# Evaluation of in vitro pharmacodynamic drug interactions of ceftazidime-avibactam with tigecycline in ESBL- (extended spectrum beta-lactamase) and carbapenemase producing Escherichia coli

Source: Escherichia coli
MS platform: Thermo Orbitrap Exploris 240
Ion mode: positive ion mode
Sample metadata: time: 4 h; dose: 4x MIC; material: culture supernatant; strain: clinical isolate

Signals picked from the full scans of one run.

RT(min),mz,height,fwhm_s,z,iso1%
4.37,562.326,6.7e5,18,-,-
4.37,147.113,5.0e5,24,-,-
4.38,457.302,2.4e6,39,-,-
4.38,334.179,8.2e5,15,-,-
4.38,536.305,8.0e5,27,-,-
4.38,611.375,6.1e5,24,-,-
4.40,742.470,1.4e6,18,-,-
4.40,71.068,5.1e5,9,-,-
4.41,132.098,6.8e5,21,-,-
4.43,244.192,8.9e5,22,-,-
4.44,698.444,2.0e6,17,1,36
4.44,181.097,1.1e6,14,-,-
4.46,471.301,3.4e6,18,1,21
4.46,711.475,1.7e6,11,-,-
4.46,620.364,1.0e6,19,-,-
4.46,701.443,9.0e5,20,1,45
4.46,591.353,6.7e5,11,-,-
4.47,225.160,4.5e6,12,1,11
4.47,424.263,9.3e5,23,-,-
4.47,633.396,6.5e5,10,1,42
4.47,297.155,5.9e5,13,-,-
4.47,599.339,5.6e5,13,-,-
4.47,60.044,5.5e5,23,-,-
4.49,158.096,1.6e6,9,-,-
4.49,212.074,1.4e6,17,-,-
4.49,358.208,1.3e6,9,1,22
4.49,243.183,1.3e6,9,-,-
4.49,755.501,1.2e6,14,1,50
4.49,474.300,9.5e5,15,-,-
4.50,417.216,2.2e6,16,1,21
4.50,221.092,1.1e6,18,-,-
4.50,508.252,1.0e6,16,-,-
4.50,714.475,9.2e5,6,1,26
4.50,242.178,8.8e5,7,-,-
4.50,492.279,7.3e5,14,-,-
4.50,712.479,6.5e5,11,-,-
4.50,399.271,6.3e5,8,-,-
4.50,229.129,6.1e5,6,-,-
4.52,214.086,2.0e6,9,1,14
4.52,103.054,8.9e5,6,-,-
4.52,685.410,5.8e5,17,-,-
4.54,201.123,4.4e6,13,1,12
4.54,72.081,2.0e6,7,-,-
4.54,511.252,5.7e5,11,-,-
4.54,219.134,4.8e5,36,-,-
4.55,552.279,1.2e6,22,-,-
4.55,433.244,9.1e5,14,1,36
4.57,473.297,4.1e6,17,-,-
4.57,173.128,3.5e6,15,-,-
4.57,559.381,1.1e6,15,-,-
4.57,173.140,5.8e5,10,-,-
4.57,188.070,4.9e5,10,-,-
4.58,392.218,2.4e6,19,1,30
4.58,287.171,2.2e6,18,1,13
4.58,663.428,1.9e6,11,1,31
4.58,302.207,1.6e6,15,1,18
4.58,530.354,1.6e6,30,1,30
4.58,297.170,8.4e5,11,-,-
4.58,297.126,6.2e5,13,-,-
4.58,732.428,4.8e5,16,1,74
4.60,423.260,3.7e6,22,-,-
4.60,546.349,2.4e6,18,1,27
4.60,505.276,5.1e5,15,-,-
4.61,103.054,2.2e6,6,-,-
4.61,626.375,2.1e6,10,1,43
4.61,344.254,8.8e5,4,-,-
4.61,554.318,7.9e5,14,-,-
4.61,439.291,7.8e5,6,-,-
4.61,278.138,6.0e5,10,-,-
4.61,557.365,5.5e5,13,-,-
4.61,104.053,5.5e5,16,-,-
4.61,654.349,5.3e5,6,-,-
4.61,249.159,5.2e5,12,-,-
4.61,252.154,5.1e5,10,-,-
4.61,334.139,5.0e5,9,-,-
4.63,166.081,1.8e6,6,-,-
4.63,136.076,1.3e6,8,-,-
4.63,562.370,9.4e5,31,-,-
4.63,130.097,7.9e5,11,-,-
4.63,65.785,7.1e5,24,-,-
4.63,296.162,6.6e5,9,-,-
4.63,244.177,5.0e5,6,-,-
4.64,523.312,2.4e6,11,1,30
4.64,564.338,1.5e6,13,1,43
4.64,557.296,1.5e6,9,1,43
4.64,207.087,1.2e6,12,-,-
4.64,589.322,1.0e6,9,1,41
4.64,666.333,5.4e5,8,-,-
4.66,311.102,5.5e6,10,1,21
4.66,314.207,2.2e6,28,-,-
4.66,333.121,6.9e5,6,-,-
4.66,566.272,6.5e5,8,-,-
4.66,452.250,6.4e5,8,-,-
4.67,371.177,8.7e5,18,-,-
4.67,158.117,6.3e5,30,-,-
4.67,586.308,5.3e5,13,-,-
4.67,649.412,5.3e5,10,-,-
4.67,358.160,5.2e5,10,-,-
4.67,305.161,4.9e5,8,-,-
4.69,600.323,1.3e6,13,-,-
4.69,188.147,9.8e5,6,-,-
4.69,317.147,5.5e5,11,-,-
4.71,132.104,3.7e6,3,-,-
4.71,103.054,3.5e6,6,-,-
4.71,187.144,3.4e6,15,-,-
4.71,354.200,2.5e6,21,-,-
4.71,355.234,7.6e5,19,-,-
4.71,354.213,5.3e5,14,-,-
4.72,263.128,5.6e6,15,-,-
4.72,263.126,2.4e6,7,-,-
4.72,523.239,8.8e5,14,-,-
4.72,612.305,7.8e5,29,-,-
4.72,136.076,7.7e5,4,-,-
4.72,159.113,7.6e5,7,-,-
4.72,614.271,5.7e5,6,-,-
4.74,166.115,1.5e6,12,-,-
4.74,443.250,7.2e5,16,-,-
4.74,315.210,5.9e5,10,-,-
4.75,370.174,5.7e6,18,-,-
4.75,103.054,4.8e6,5,-,-
4.75,288.148,3.1e6,10,1,11
4.75,263.195,2.0e6,14,-,-
4.75,120.065,1.2e6,5,-,-
4.75,468.281,1.1e6,11,-,-
4.75,120.078,1.0e6,10,-,-
4.75,387.084,6.7e5,8,-,-
4.75,581.336,6.4e5,31,-,-
4.75,192.102,6.0e5,20,-,-
4.75,148.076,5.2e5,7,-,-
4.75,355.203,5.0e5,19,-,-
4.75,71.067,4.9e5,19,-,-
4.75,166.076,4.7e5,11,-,-
4.77,264.136,5.5e6,16,-,-
4.77,491.286,3.4e6,15,1,31
4.77,537.255,2.3e6,16,1,36
4.77,167.083,2.2e6,14,-,-
4.77,481.265,1.1e6,9,-,-
4.77,542.354,1.0e6,19,-,-
4.77,118.065,5.2e5,8,-,-
4.78,525.270,4.3e6,13,1,30
4.78,190.086,1.5e6,15,-,-
4.78,107.049,1.3e6,14,-,-
4.78,471.292,8.5e5,18,-,-
4.78,248.111,8.0e5,12,-,-
4.78,245.128,7.9e5,8,-,-
4.78,267.110,6.4e5,21,-,-
4.78,547.252,5.5e5,12,-,-
4.80,131.049,4.3e6,13,-,-
4.80,126.101,3.0e6,15,-,-
4.80,65.785,2.0e6,17,-,-
4.80,152.056,7.7e5,7,-,-
4.80,335.171,4.7e5,11,-,-
4.81,285.121,2.4e6,12,-,-
4.81,576.338,1.7e6,17,-,-
4.81,228.416,1.5e6,11,-,-
4.81,166.056,1.3e6,15,-,-
4.81,132.097,1.0e6,13,-,-
4.81,178.086,8.3e5,15,-,-
4.81,302.098,8.1e5,14,-,-
4.81,171.103,7.4e5,13,-,-
4.81,270.181,6.8e5,26,-,-
4.83,305.174,2.9e6,12,-,-
4.83,72.081,1.5e6,7,-,-
4.83,263.156,1.5e6,10,-,-
4.83,266.146,1.0e6,12,-,-
4.83,166.058,9.4e5,8,-,-
4.83,270.192,5.8e5,7,-,-
4.83,303.092,5.3e5,9,-,-
4.83,104.057,5.2e5,15,-,-
4.84,263.083,1.4e6,10,-,-
4.84,263.118,1.2e6,16,-,-
4.84,120.065,1.1e6,14,-,-
4.84,634.307,1.0e6,21,1,38
4.84,217.133,5.6e5,18,-,-
4.84,670.344,4.7e5,10,-,-
4.86,247.107,4.8e6,16,-,-
4.86,214.086,1.7e6,10,-,-
4.86,158.096,1.5e6,8,-,-
4.86,304.165,1.3e6,7,-,-
4.86,132.122,7.9e5,13,-,-
4.86,263.165,5.7e5,8,-,-
4.88,509.239,1.2e6,8,1,40
4.88,157.097,7.1e5,21,-,-
4.89,550.323,4.7e6,17,1,31
4.89,301.095,3.7e6,16,-,-
4.89,610.355,2.9e6,16,1,42
4.89,352.163,6.5e5,23,-,-
4.89,285.063,5.6e5,5,-,-
4.89,328.223,5.4e5,19,-,-
4.91,408.213,2.3e6,15,1,23
4.91,516.339,2.1e6,17,1,33
4.91,346.233,5.1e5,22,-,-
4.91,394.233,4.8e5,7,-,-
4.92,228.418,1.2e6,22,-,-
4.92,648.311,8.3e5,14,-,-
4.92,556.264,8.3e5,6,-,-
4.92,166.091,7.6e5,6,-,-
4.94,326.147,2.5e6,10,1,22
4.94,134.108,1.4e6,12,-,-
4.94,504.274,8.0e5,14,-,-
4.94,322.139,4.8e5,5,-,-
4.95,132.098,3.9e6,12,-,-
4.95,334.176,2.4e6,27,1,21
4.95,86.094,2.1e6,6,-,-
4.95,291.134,1.5e6,9,-,-
4.95,64.045,6.7e5,6,-,-
4.95,373.256,5.3e5,10,-,-
4.97,257.174,4.9e6,8,1,14
4.97,288.192,4.5e6,14,1,16
4.97,197.128,1.6e6,10,-,-
4.97,626.398,1.3e6,7,1,51
4.97,86.107,1.3e6,6,-,-
4.97,171.113,1.1e6,8,-,-
4.97,388.198,6.5e5,7,-,-
4.97,563.354,5.6e5,11,-,-
4.97,408.188,5.4e5,7,-,-
4.98,256.168,3.2e6,13,-,-
4.98,380.218,2.8e6,10,-,-
4.98,336.192,2.2e6,9,1,13
4.98,447.202,1.3e6,7,-,-
4.98,371.265,1.1e6,9,-,-
4.98,143.118,1.0e6,10,-,-
4.98,310.173,9.8e5,10,-,-
4.98,330.202,7.9e5,16,-,-
4.98,388.130,7.7e5,17,-,-
4.98,578.297,5.4e5,7,-,-
4.98,515.355,5.0e5,7,-,-
5.00,133.099,3.4e6,11,-,-
5.00,503.271,3.1e6,15,-,-
5.00,87.093,1.3e6,14,-,-
5.00,145.133,1.2e6,8,-,-
5.00,727.355,1.1e6,4,-,-
5.00,440.214,9.0e5,12,-,-
5.00,608.365,6.4e5,5,-,-
5.00,186.112,5.2e5,11,-,-
5.00,311.171,4.8e5,20,-,-
5.00,471.244,4.7e5,15,-,-
5.02,492.212,1.8e6,9,1,39
5.02,580.333,1.5e6,32,-,-
5.02,598.323,1.3e6,8,1,33
5.02,591.280,1.1e6,6,1,42
5.02,374.147,9.0e5,7,-,-
5.02,293.161,9.0e5,7,-,-
5.02,367.105,7.4e5,6,-,-
5.02,158.117,7.2e5,50,-,-
5.02,418.174,6.1e5,6,-,-
5.02,557.296,5.9e5,7,-,-
5.02,319.116,5.7e5,11,-,-
5.03,195.113,3.5e6,10,-,-
5.03,86.098,2.8e6,9,-,-
5.03,409.184,2.6e6,18,-,-
5.03,599.376,1.2e6,14,1,29
5.03,393.211,9.3e5,16,-,-
5.03,381.221,9.0e5,9,-,-
5.03,63.541,8.0e5,7,-,-
5.05,281.098,6.9e5,15,-,-
5.05,279.170,5.3e5,6,-,-
5.05,510.142,4.9e5,6,-,-
5.06,132.122,1.3e6,4,-,-
5.06,86.085,1.2e6,16,-,-
5.06,160.108,9.0e5,11,-,-
5.06,254.105,8.6e5,10,-,-
5.06,734.317,6.6e5,5,-,-
5.08,633.359,2.4e6,13,1,39
5.08,230.186,1.2e6,11,-,-
5.08,725.338,1.1e6,6,1,43
5.08,598.392,5.2e5,14,1,36
5.08,673.391,4.8e5,7,-,-
5.09,372.232,2.3e6,17,-,-
5.09,624.382,2.2e6,10,1,39
5.09,254.152,2.2e6,9,-,-
5.09,302.207,1.4e6,13,-,-
5.09,254.173,1.3e6,10,-,-
5.09,582.295,8.8e5,12,1,24
5.09,254.218,5.7e5,4,-,-
5.11,120.065,1.2e6,5,-,-
5.12,390.169,1.3e6,12,1,25
5.14,132.099,2.4e6,16,-,-
5.14,372.176,1.4e6,39,-,-
5.14,74.060,7.8e5,15,-,-
5.16,371.240,3.1e6,10,1,17
5.16,321.156,8.7e5,25,-,-
5.16,458.228,8.7e5,7,1,32
5.16,316.186,6.4e5,33,-,-
5.17,397.255,1.3e6,9,-,-
5.19,120.065,1.2e6,24,-,-
5.19,708.428,8.7e5,13,1,38
5.19,84.081,7.2e5,5,-,-
5.19,322.176,7.0e5,9,-,-
5.19,277.085,6.0e5,8,-,-
5.19,577.370,4.8e5,7,-,-
5.20,646.391,2.1e6,8,1,38
5.20,428.250,1.7e6,10,-,-
5.20,440.250,1.2e6,19,-,-
5.20,117.102,6.1e5,11,-,-
5.20,410.188,5.2e5,16,-,-
5.22,240.145,3.3e6,7,1,14
5.22,259.144,2.3e6,7,-,-
5.22,277.168,1.6e6,7,1,11
5.22,181.097,1.1e6,10,-,-
5.22,635.376,9.0e5,8,-,-
5.22,579.299,8.8e5,7,1,23
5.22,243.116,7.6e5,5,-,-
5.22,414.234,6.6e5,21,-,-
5.23,686.423,2.8e6,7,1,38
5.23,69.070,2.7e6,8,-,-
5.23,649.391,1.1e6,7,1,30
5.23,625.337,8.0e5,9,1,36
5.23,607.381,5.7e5,12,-,-
5.25,358.119,3.9e6,9,1,15
5.25,593.365,3.7e6,9,1,35
5.25,548.311,1.3e6,9,-,-
5.25,276.163,1.0e6,5,-,-
5.25,639.320,6.4e5,8,1,34
5.26,118.086,5.3e6,7,-,-
5.26,245.132,1.9e6,10,1,13
5.26,342.146,1.4e6,9,1,18
5.26,256.097,9.9e5,10,1,21
5.26,189.123,8.0e5,15,-,-
5.26,497.271,6.8e5,22,-,-
5.26,756.428,5.7e5,6,-,-
5.26,545.311,5.6e5,8,-,-
5.28,217.137,2.5e6,9,1,13
5.28,86.095,2.0e6,6,-,-
5.28,534.295,1.4e6,7,1,37
5.28,84.081,1.1e6,10,-,-
5.28,519.221,5.1e5,9,-,-
5.29,481.265,3.8e6,8,1,27
5.29,449.216,2.2e6,20,-,-
5.29,525.303,2.1e6,19,1,27
5.29,547.327,1.6e6,9,1,25
5.31,366.202,1.4e6,7,1,17
5.31,637.358,1.0e6,7,1,31
5.33,144.102,1.9e6,14,1,10
5.33,227.139,1.4e6,26,1,13
5.33,625.391,1.0e6,11,1,31
5.33,458.207,6.2e5,10,1,31
5.33,588.360,5.3e5,25,-,-
5.34,72.081,5.6e6,18,-,-
5.34,213.123,3.4e6,16,-,-
5.34,295.176,1.1e6,31,-,-
5.34,293.113,1.1e6,7,-,-
5.34,412.184,8.8e5,17,-,-
5.34,513.282,6.3e5,13,1,35
5.36,382.245,3.3e6,20,-,-
5.36,562.290,8.8e5,10,1,32
5.37,424.208,1.4e6,7,1,22
5.37,171.149,6.2e5,12,-,-
5.37,218.152,5.1e5,8,-,-
5.39,534.349,4.9e6,8,1,29
5.39,70.065,3.3e6,9,-,-
5.39,356.218,7.5e5,16,-,-
5.39,610.307,7.2e5,7,-,-
5.40,638.423,3.6e6,8,1,37
5.40,601.391,1.4e6,7,1,35
5.40,197.128,1.3e6,22,1,14
5.40,691.423,1.1e6,12,1,36
5.40,580.333,7.6e5,9,-,-
5.40,603.370,6.0e5,11,-,-
5.40,559.381,5.9e5,7,-,-
5.42,546.349,3.5e6,12,1,28
5.42,115.086,1.8e6,14,-,-
5.42,257.161,1.1e6,7,-,-
5.42,132.081,1.1e6,10,-,-
5.42,433.242,8.8e5,17,-,-
5.42,450.219,7.1e5,17,-,-
5.42,383.248,7.0e5,20,-,-
5.42,664.402,6.9e5,16,-,-
5.42,642.418,6.8e5,6,-,-
5.42,587.375,6.6e5,12,-,-
5.42,114.091,4.9e5,11,-,-
5.43,178.086,2.9e6,13,1,16
5.43,629.386,2.2e6,8,1,26
5.43,182.092,1.6e6,8,-,-
5.43,229.168,1.1e6,9,-,-
5.43,577.337,8.3e5,10,1,36
5.43,72.079,5.9e5,26,-,-
5.43,695.397,5.0e5,11,-,-
5.43,60.596,4.7e5,6,-,-
5.43,764.429,4.7e5,17,-,-
5.45,657.378,4.7e6,7,1,30
5.45,92.110,4.1e6,14,-,-
5.45,673.352,2.8e6,7,1,28
5.45,173.128,2.7e6,12,-,-
5.45,209.103,2.6e6,24,1,17
5.45,116.082,2.4e6,4,-,-
5.45,300.191,1.2e6,15,1,23
5.45,319.199,1.0e6,7,-,-
5.45,350.147,9.4e5,9,-,-
5.45,618.324,6.1e5,14,-,-
5.45,226.146,4.7e5,16,-,-
5.47,340.184,5.5e6,8,1,22
5.47,378.202,2.9e6,31,-,-
5.48,164.070,4.3e6,12,-,-
5.48,453.210,3.0e6,9,1,21
5.48,566.321,1.8e6,7,1,21
5.48,156.042,1.5e6,28,-,-
5.48,437.237,1.0e6,11,1,28
5.48,667.368,7.7e5,9,-,-
5.48,228.417,7.3e5,16,-,-
